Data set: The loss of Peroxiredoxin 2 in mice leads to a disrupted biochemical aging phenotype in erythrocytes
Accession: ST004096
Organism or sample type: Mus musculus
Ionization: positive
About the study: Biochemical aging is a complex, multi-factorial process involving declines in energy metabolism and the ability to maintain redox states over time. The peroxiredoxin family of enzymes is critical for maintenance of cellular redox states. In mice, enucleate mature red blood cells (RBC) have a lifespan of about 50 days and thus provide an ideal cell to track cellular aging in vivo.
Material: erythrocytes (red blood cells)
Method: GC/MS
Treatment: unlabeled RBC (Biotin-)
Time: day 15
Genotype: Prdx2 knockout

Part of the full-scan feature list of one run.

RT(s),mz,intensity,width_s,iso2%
1050,194.1,9.1e4,1,-
1050,339.1,8.1e4,2,-
1050,266.4,6.3e4,2,-
1050,131.1,6.3e4,6,-
1051,279.3,7.4e4,2,-
1051,78.1,7.8e4,2,-
1051,95.5,8.8e4,1,-
1051,343.0,1.5e5,2,-
1051,328.1,8.5e4,2,-
1051,428.0,6.6e4,2,-
1052,210.1,1.0e5,2,-
1052,367.3,7.1e4,3,-
1052,118.9,8.9e4,8,-
1052,179.1,7.0e4,4,-
1052,129.2,6.4e4,1,-
1052,223.1,6.4e4,1,-
1053,253.1,8.2e4,3,-
1053,95.3,7.5e4,2,-
1053,71.9,7.4e4,1,-
1053,204.2,1.2e5,1,-
1053,195.1,9.1e4,3,-
1053,324.7,8.3e4,2,-
1053,313.1,7.4e4,1,-
1054,354.8,7.1e4,3,-
1054,71.2,9.5e4,5,-
1054,340.3,7.4e4,4,-
1054,77.1,7.1e4,10,-
1055,121.1,6.5e4,2,-
1055,72.4,2.7e5,2,-
1055,249.0,1.3e5,1,-
1055,192.6,1.6e5,4,-
1055,204.9,1.5e5,2,-
1056,59.2,1.2e5,3,-
1056,430.2,9.1e4,2,-
1056,146.3,1.2e5,4,-
1056,96.7,1.0e5,3,-
1056,117.0,8.4e4,1,-
1056,179.1,7.5e4,1,-
1056,251.1,1.1e5,2,-
1056,401.2,8.5e4,3,-
